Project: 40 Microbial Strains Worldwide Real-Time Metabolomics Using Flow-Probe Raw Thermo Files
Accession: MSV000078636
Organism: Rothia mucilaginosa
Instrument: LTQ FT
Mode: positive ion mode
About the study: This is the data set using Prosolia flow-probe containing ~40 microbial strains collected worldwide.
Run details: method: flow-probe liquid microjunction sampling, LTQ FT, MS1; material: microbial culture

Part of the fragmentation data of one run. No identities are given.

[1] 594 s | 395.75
m/z 133.94: 100, m/z 135.05: 15, m/z 282.31: 12, m/z 313.86: 11, m/z 322.27: 31, m/z 323.27: 64, m/z 324.27: 29, m/z 334.85: 45, m/z 335.84: 11, m/z 337.09: 5, m/z 349.46: 14, m/z 350.05: 5, m/z 351.00: 16, m/z 352.05: 12, m/z 359.18: 7, m/z 360.32: 6, m/z 364.51: 27, m/z 365.10: 20, m/z 365.61: 14, m/z 366.31: 24, m/z 373.09: 15, m/z 374.06: 14, m/z 377.13: 36, m/z 378.21: 41, m/z 379.17: 9, m/z 385.59: 11, m/z 386.30: 27, m/z 387.27: 17

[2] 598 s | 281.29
m/z 199.89: 18, m/z 220.96: 4, m/z 236.11: 4, m/z 250.98: 14, m/z 251.82: 5, m/z 253.05: 4, m/z 262.14: 6, m/z 263.03: 18, m/z 264.05: 9, m/z 264.94: 100, m/z 265.96: 38, m/z 266.94: 7, m/z 271.42: 7, m/z 272.04: 31, m/z 272.64: 9, m/z 273.23: 4

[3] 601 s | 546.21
m/z 358.23: 16, m/z 365.16: 41, m/z 376.18: 24, m/z 383.07: 57, m/z 448.54: 14, m/z 456.26: 22, m/z 457.05: 9, m/z 465.58: 15, m/z 466.26: 16, m/z 472.35: 11, m/z 485.15: 73, m/z 486.22: 100, m/z 487.20: 38, m/z 492.99: 13, m/z 501.15: 34, m/z 501.80: 21, m/z 514.61: 46, m/z 515.12: 77, m/z 516.03: 68, m/z 516.89: 26, m/z 524.82: 10, m/z 525.73: 11, m/z 527.10: 74, m/z 528.18: 97, m/z 529.21: 77, m/z 536.06: 83, m/z 537.28: 36, m/z 537.95: 24

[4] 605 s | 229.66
m/z 171.01: 9, m/z 184.07: 5, m/z 186.05: 4, m/z 201.07: 13, m/z 202.02: 5, m/z 210.88: 100, m/z 211.95: 42, m/z 212.91: 35, m/z 214.02: 5

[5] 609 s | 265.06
m/z 149.85: 13, m/z 183.02: 5, m/z 237.07: 4, m/z 246.06: 7, m/z 247.06: 17, m/z 248.08: 10, m/z 248.89: 100, m/z 249.91: 24, m/z 250.86: 19, m/z 251.96: 6, m/z 255.02: 14, m/z 255.77: 10

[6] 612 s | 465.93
m/z 303.14: 9, m/z 347.13: 11, m/z 375.21: 30, m/z 376.08: 9, m/z 384.00: 11, m/z 385.09: 13, m/z 385.66: 23, m/z 405.00: 93, m/z 406.00: 77, m/z 407.05: 35, m/z 420.13: 11, m/z 421.04: 38, m/z 421.94: 16, m/z 427.19: 11, m/z 434.84: 98, m/z 435.60: 65, m/z 436.18: 59, m/z 436.86: 49, m/z 447.05: 100, m/z 448.21: 86, m/z 449.23: 35, m/z 450.00: 16, m/z 451.54: 9, m/z 452.18: 9, m/z 455.66: 28, m/z 456.20: 39, m/z 456.87: 58, m/z 457.69: 18

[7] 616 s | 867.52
m/z 543.14: 10, m/z 687.24: 29, m/z 695.11: 18, m/z 696.36: 10, m/z 705.22: 100, m/z 706.12: 30, m/z 741.09: 10, m/z 745.89: 16, m/z 770.11: 12, m/z 776.88: 21, m/z 801.51: 10, m/z 802.15: 14, m/z 806.09: 36, m/z 807.05: 56, m/z 821.43: 16, m/z 821.93: 12, m/z 823.19: 19, m/z 827.69: 10, m/z 831.09: 17, m/z 836.48: 41, m/z 837.43: 23, m/z 845.68: 24, m/z 847.91: 50, m/z 848.54: 30, m/z 849.08: 32, m/z 849.70: 26, m/z 850.52: 43, m/z 851.96: 15

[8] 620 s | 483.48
m/z 321.01: 9, m/z 333.04: 9, m/z 363.00: 5, m/z 393.08: 24, m/z 405.02: 27, m/z 406.08: 5, m/z 422.92: 100, m/z 423.94: 14, m/z 437.28: 6, m/z 438.29: 10, m/z 439.22: 5, m/z 440.20: 6, m/z 452.42: 19, m/z 453.19: 20, m/z 454.11: 10, m/z 461.23: 5, m/z 464.09: 10, m/z 465.00: 19, m/z 466.15: 18, m/z 467.51: 7, m/z 468.28: 5, m/z 473.51: 9, m/z 474.21: 7, m/z 475.01: 9

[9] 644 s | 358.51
m/z 244.14: 8, m/z 268.95: 15, m/z 286.91: 7, m/z 298.08: 19, m/z 298.94: 77, m/z 312.88: 41, m/z 313.62: 9, m/z 314.14: 12, m/z 322.37: 14, m/z 327.56: 32, m/z 328.13: 24, m/z 328.87: 43, m/z 329.63: 9, m/z 330.27: 9, m/z 331.18: 8, m/z 336.49: 13, m/z 337.14: 24, m/z 338.28: 15, m/z 339.26: 14, m/z 340.05: 100, m/z 341.13: 87, m/z 342.19: 13, m/z 343.15: 28, m/z 344.08: 14, m/z 348.90: 43, m/z 349.54: 22, m/z 350.10: 54, m/z 350.67: 11

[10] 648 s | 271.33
m/z 158.97: 69, m/z 160.01: 13, m/z 171.96: 60, m/z 173.05: 16, m/z 180.87: 15, m/z 182.02: 17, m/z 184.05: 5, m/z 185.03: 17, m/z 186.07: 21, m/z 190.93: 67, m/z 199.95: 13, m/z 211.00: 5, m/z 214.05: 5, m/z 227.04: 15, m/z 228.16: 9, m/z 233.11: 7, m/z 241.04: 6, m/z 241.96: 42, m/z 243.03: 11, m/z 244.00: 6, m/z 252.13: 18, m/z 252.99: 40, m/z 253.97: 59, m/z 254.87: 83, m/z 255.85: 19, m/z 256.90: 11, m/z 261.42: 8, m/z 262.97: 100

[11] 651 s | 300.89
m/z 159.06: 10, m/z 172.00: 7, m/z 204.04: 5, m/z 241.04: 11, m/z 255.01: 7, m/z 256.03: 17, m/z 270.12: 28, m/z 270.89: 29, m/z 272.08: 15, m/z 274.18: 8, m/z 279.01: 13, m/z 279.58: 13, m/z 280.18: 9, m/z 282.03: 97, m/z 283.10: 100, m/z 284.14: 38, m/z 286.00: 9, m/z 288.44: 8, m/z 290.97: 24, m/z 291.57: 24, m/z 292.12: 27, m/z 292.68: 6, m/z 300.95: 5

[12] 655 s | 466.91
m/z 305.08: 8, m/z 325.36: 7, m/z 326.37: 8, m/z 347.04: 13, m/z 377.09: 20, m/z 384.63: 6, m/z 385.30: 15, m/z 386.10: 20, m/z 389.02: 23, m/z 405.64: 11, m/z 406.18: 23, m/z 407.05: 100, m/z 421.29: 22, m/z 422.13: 15, m/z 424.35: 16, m/z 435.63: 41, m/z 436.25: 47, m/z 437.24: 41, m/z 444.89: 8, m/z 447.65: 8, m/z 448.21: 56, m/z 449.26: 46, m/z 450.27: 19, m/z 452.22: 7, m/z 456.91: 24, m/z 457.65: 13, m/z 458.18: 9, m/z 458.73: 9

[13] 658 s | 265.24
m/z 149.83: 17, m/z 183.00: 4, m/z 246.09: 5, m/z 247.07: 15, m/z 248.05: 21, m/z 248.91: 100, m/z 249.93: 26, m/z 250.89: 21, m/z 251.96: 6, m/z 254.91: 6, m/z 255.76: 10

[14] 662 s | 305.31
m/z 175.02: 6, m/z 244.92: 100, m/z 245.94: 17, m/z 260.12: 7, m/z 263.03: 6, m/z 274.01: 12, m/z 274.90: 18, m/z 275.61: 4, m/z 276.14: 9, m/z 283.09: 5, m/z 283.82: 5, m/z 286.15: 25, m/z 287.11: 22, m/z 288.17: 13, m/z 289.15: 6, m/z 290.57: 6, m/z 296.16: 12

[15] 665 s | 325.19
m/z 144.95: 18, m/z 162.91: 27, m/z 264.91: 30, m/z 270.32: 18, m/z 270.98: 18, m/z 280.22: 22, m/z 281.23: 16, m/z 282.06: 22, m/z 283.14: 13, m/z 288.17: 13, m/z 288.93: 27, m/z 294.03: 53, m/z 294.61: 35, m/z 295.15: 52, m/z 295.98: 58, m/z 298.06: 19, m/z 299.97: 22, m/z 302.59: 24, m/z 303.28: 42, m/z 304.07: 24, m/z 306.09: 70, m/z 307.04: 100, m/z 308.09: 89, m/z 309.12: 27, m/z 315.06: 19, m/z 315.63: 53, m/z 316.16: 30, m/z 317.02: 33

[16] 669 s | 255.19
m/z 164.90: 16, m/z 171.98: 12, m/z 172.96: 10, m/z 174.00: 41, m/z 182.05: 15, m/z 182.98: 17, m/z 194.95: 14, m/z 199.02: 10, m/z 208.90: 9, m/z 211.07: 13, m/z 212.08: 11, m/z 218.98: 16, m/z 224.04: 17, m/z 224.93: 22, m/z 225.98: 21, m/z 227.04: 15, m/z 228.03: 14, m/z 232.77: 35, m/z 233.71: 19, m/z 236.08: 33, m/z 237.01: 100, m/z 238.03: 53, m/z 238.99: 25, m/z 240.00: 15, m/z 240.87: 12, m/z 244.98: 19, m/z 245.90: 59, m/z 246.88: 28

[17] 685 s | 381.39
m/z 200.94: 37, m/z 218.99: 50, m/z 290.99: 14, m/z 301.07: 7, m/z 309.04: 8, m/z 319.95: 8, m/z 320.99: 81, m/z 322.08: 16, m/z 335.27: 17, m/z 336.10: 13, m/z 337.17: 13, m/z 338.08: 7, m/z 350.08: 13, m/z 350.91: 100, m/z 351.60: 13, m/z 352.20: 20, m/z 353.23: 12, m/z 359.81: 6, m/z 360.42: 24, m/z 362.06: 42, m/z 363.02: 99, m/z 364.18: 42, m/z 365.37: 15, m/z 366.18: 7, m/z 367.18: 7, m/z 371.51: 36, m/z 372.18: 26, m/z 372.81: 16

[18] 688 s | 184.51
m/z 59.82: 14, m/z 85.85: 100, m/z 86.85: 6, m/z 124.78: 19

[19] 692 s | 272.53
m/z 158.93: 47, m/z 160.03: 10, m/z 172.06: 19, m/z 173.06: 10, m/z 181.89: 13, m/z 190.93: 59, m/z 191.59: 6, m/z 199.88: 6, m/z 201.00: 7, m/z 212.97: 5, m/z 227.12: 10, m/z 233.14: 5, m/z 236.20: 4, m/z 242.00: 31, m/z 242.87: 13, m/z 250.86: 6, m/z 254.00: 33, m/z 254.96: 26, m/z 255.96: 12, m/z 256.98: 8, m/z 258.02: 6, m/z 263.00: 100, m/z 263.81: 32

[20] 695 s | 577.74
m/z 237.23: 13, m/z 265.26: 70, m/z 266.27: 20, m/z 321.32: 19, m/z 439.11: 51, m/z 457.03: 26, m/z 486.81: 23, m/z 487.99: 27, m/z 496.47: 27, m/z 503.31: 22, m/z 516.94: 81, m/z 517.99: 34, m/z 541.18: 19, m/z 542.15: 18, m/z 546.56: 45, m/z 547.07: 34, m/z 547.76: 64, m/z 548.75: 28, m/z 554.70: 23, m/z 555.35: 64, m/z 556.19: 40, m/z 556.96: 13, m/z 559.11: 100, m/z 560.29: 62, m/z 562.13: 23, m/z 563.07: 14, m/z 567.88: 54, m/z 569.05: 20

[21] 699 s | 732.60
m/z 560.97: 8, m/z 561.92: 7, m/z 569.27: 6, m/z 573.47: 6, m/z 590.50: 85, m/z 591.57: 100, m/z 592.49: 39, m/z 608.64: 6, m/z 610.79: 6, m/z 636.19: 6, m/z 641.41: 9, m/z 670.93: 36, m/z 671.76: 30, m/z 672.39: 11, m/z 673.05: 9, m/z 687.37: 12, m/z 688.44: 48, m/z 689.50: 15, m/z 690.49: 17, m/z 701.01: 8, m/z 701.81: 13, m/z 709.87: 5, m/z 711.19: 6, m/z 713.15: 22, m/z 714.14: 49, m/z 714.86: 9, m/z 715.46: 17, m/z 716.41: 6

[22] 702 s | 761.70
m/z 589.70: 29, m/z 602.94: 100, m/z 604.09: 15, m/z 604.83: 14, m/z 614.32: 8, m/z 641.13: 8, m/z 662.90: 24, m/z 663.50: 16, m/z 670.96: 7, m/z 696.23: 9, m/z 700.45: 14, m/z 700.99: 31, m/z 701.50: 9, m/z 702.06: 21, m/z 709.24: 9, m/z 715.47: 21, m/z 717.37: 16, m/z 723.00: 12, m/z 731.00: 15, m/z 731.59: 17, m/z 742.25: 42, m/z 743.16: 92, m/z 744.10: 37, m/z 744.62: 14, m/z 748.59: 7

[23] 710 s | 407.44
m/z 245.04: 16, m/z 257.06: 5, m/z 286.90: 39, m/z 305.00: 6, m/z 317.06: 10, m/z 329.03: 25, m/z 346.93: 100, m/z 348.03: 14, m/z 363.01: 10, m/z 363.87: 6, m/z 364.84: 17, m/z 371.29: 7, m/z 376.44: 13, m/z 377.06: 21, m/z 377.99: 16, m/z 384.51: 5, m/z 385.42: 8, m/z 386.33: 10, m/z 388.01: 11, m/z 388.98: 51, m/z 390.15: 23, m/z 391.22: 5, m/z 397.14: 6, m/z 397.64: 7, m/z 398.34: 19, m/z 399.27: 4

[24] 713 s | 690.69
m/z 347.17: 17, m/z 365.07: 18, m/z 509.12: 66, m/z 510.25: 12, m/z 527.15: 100, m/z 528.24: 25, m/z 529.33: 5, m/z 549.41: 35, m/z 569.21: 5, m/z 591.76: 8, m/z 593.10: 4, m/z 599.19: 5, m/z 629.20: 60, m/z 630.24: 26, m/z 631.29: 6, m/z 645.62: 5, m/z 659.64: 8, m/z 660.49: 9, m/z 661.19: 4, m/z 671.20: 18, m/z 672.38: 13, m/z 673.32: 9

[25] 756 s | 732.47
m/z 375.27: 7, m/z 388.82: 4, m/z 447.38: 38, m/z 449.46: 20, m/z 463.45: 14, m/z 475.40: 75, m/z 476.55: 5, m/z 477.51: 28, m/z 478.33: 16, m/z 480.65: 18, m/z 489.59: 8, m/z 503.36: 5, m/z 508.82: 5, m/z 531.27: 4, m/z 587.73: 5, m/z 591.33: 25, m/z 595.28: 35, m/z 687.63: 14, m/z 688.27: 31, m/z 699.37: 20, m/z 713.48: 100, m/z 714.59: 22, m/z 715.41: 26
